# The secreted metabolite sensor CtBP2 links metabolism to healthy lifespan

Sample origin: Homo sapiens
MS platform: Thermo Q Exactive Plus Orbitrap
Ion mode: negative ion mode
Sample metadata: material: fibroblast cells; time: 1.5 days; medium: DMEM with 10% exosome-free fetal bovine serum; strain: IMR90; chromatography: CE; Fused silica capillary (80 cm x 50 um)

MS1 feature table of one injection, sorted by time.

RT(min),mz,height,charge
20.52,94.980,5.4e4,-
20.52,555.993,6.4e3,-
20.56,75.561,2.4e4,-
20.56,76.970,2.1e4,-
20.56,73.029,1.4e4,-
20.56,216.928,1.4e4,-
20.62,76.970,1.8e4,-
20.65,98.974,1.1e4,-
20.69,76.970,1.9e4,-
20.71,75.561,2.4e4,-
20.74,555.993,5.6e3,-
20.75,76.970,1.8e4,-
20.77,98.974,9.8e3,-
20.82,108.996,4.3e4,-
20.82,76.970,2.0e4,-
20.82,494.969,6.7e3,-
20.83,166.066,5.5e3,-
20.83,544.965,4.8e3,-
20.87,98.974,9.0e3,-
20.89,108.996,4.2e4,-
20.90,75.561,1.9e4,-
20.94,76.970,2.1e4,-
20.94,555.993,5.4e3,-
20.95,108.996,3.6e4,-
21.00,176.936,4.3e4,-
21.00,98.974,8.8e3,-
21.02,75.561,2.1e4,-
21.02,158.925,1.5e4,-
21.05,80.963,6.4e3,-
21.06,176.936,5.3e4,-
21.06,75.561,1.8e4,-
21.07,98.974,9.8e3,-
21.13,76.970,2.1e4,-
21.13,78.958,5.0e3,-
21.14,108.996,3.8e4,-
21.15,96.960,9.3e3,-
21.17,108.996,3.9e4,-
21.18,94.980,5.5e4,-
21.18,144.992,5.5e3,-
21.21,76.970,2.2e4,-
21.21,80.963,6.1e3,-
21.25,80.963,6.6e3,-
21.27,108.996,4.3e4,-
21.27,76.970,1.9e4,-
21.27,96.960,9.6e3,-
21.27,98.974,8.6e3,-
21.31,75.561,2.3e4,-
21.37,108.996,4.2e4,-
21.38,76.970,2.0e4,-
21.39,94.980,4.7e4,-
21.42,96.960,9.1e3,-
21.43,108.996,4.0e4,-
21.49,94.980,5.3e4,-
21.49,75.561,2.1e4,-
21.52,76.970,2.0e4,-
21.54,176.936,5.2e4,-
21.54,108.996,4.3e4,-
21.58,73.029,1.5e4,-
21.58,176.936,5.2e4,-
21.58,108.996,4.2e4,-
21.59,76.970,2.0e4,-
21.63,96.960,9.2e3,-
21.65,96.960,6.4e3,-
21.65,94.980,5.1e4,-
21.65,154.947,5.2e3,-
21.66,158.925,1.4e4,-
21.66,806.753,6.8e3,-
21.68,176.936,5.4e4,-
21.68,174.947,5.2e4,-
21.68,108.996,4.3e4,-
21.68,76.970,2.1e4,-
21.77,76.970,1.8e4,-
21.77,178.972,5.9e3,-
21.79,98.974,9.9e3,-
21.79,555.993,5.2e3,-
21.83,94.980,4.9e4,-
21.84,108.996,3.6e4,-
21.87,176.936,3.9e4,-
21.89,494.969,5.7e3,-
21.89,544.965,5.1e3,-
21.90,108.996,4.0e4,-
21.90,75.561,2.4e4,-
21.92,80.963,5.6e3,-
21.94,176.936,4.4e4,-
21.98,94.980,5.5e4,-
22.00,174.947,4.2e4,-
22.01,76.970,2.0e4,-
22.03,94.980,5.3e4,-
22.03,176.936,5.1e4,-
22.04,80.963,7.4e3,-
22.06,75.561,2.5e4,-
22.06,78.960,6.1e3,-
22.08,158.925,1.4e4,-
22.09,76.970,1.9e4,-
22.11,108.996,4.0e4,-
22.11,96.967,5.8e3,-
22.13,75.561,2.1e4,-
22.13,96.968,8.6e3,-
22.15,76.970,1.8e4,-
22.15,96.960,8.4e3,-
22.17,108.996,4.0e4,-
22.22,444.972,1.2e4,-
22.22,394.975,9.9e3,-
22.23,76.970,2.0e4,-
22.24,98.974,8.9e3,-
22.26,108.996,4.1e4,-
22.26,75.561,2.2e4,-
22.27,158.925,1.5e4,-
22.27,96.960,9.0e3,-
22.28,98.974,8.8e3,-
22.29,94.980,5.3e4,-
22.29,174.947,4.8e4,-
22.30,176.936,4.9e4,-
22.36,76.970,1.9e4,-
22.39,98.974,1.1e4,-
22.45,176.936,4.8e4,-
22.45,76.970,1.8e4,-
22.47,98.974,9.3e3,-
22.51,96.960,7.7e3,-
22.54,158.925,1.4e4,-
22.56,176.936,4.7e4,-
22.56,76.970,2.0e4,-
22.57,98.974,1.2e4,-
22.59,96.968,7.7e3,-
22.64,176.936,4.8e4,-
22.66,108.996,3.9e4,1
22.66,76.970,1.8e4,-
22.68,176.936,5.1e4,-
22.70,108.996,4.1e4,-
22.70,178.972,5.9e3,-
22.73,76.970,2.0e4,-
22.73,80.963,7.1e3,-
22.75,94.980,5.8e4,-
22.80,96.960,8.0e3,-
22.81,94.981,5.7e4,-
22.82,75.561,2.4e4,-
22.88,96.971,6.6e3,-
22.90,98.974,8.6e3,-
22.95,544.965,5.8e3,-
22.96,94.980,5.4e4,-
22.96,108.996,4.3e4,-
22.97,98.974,9.2e3,-
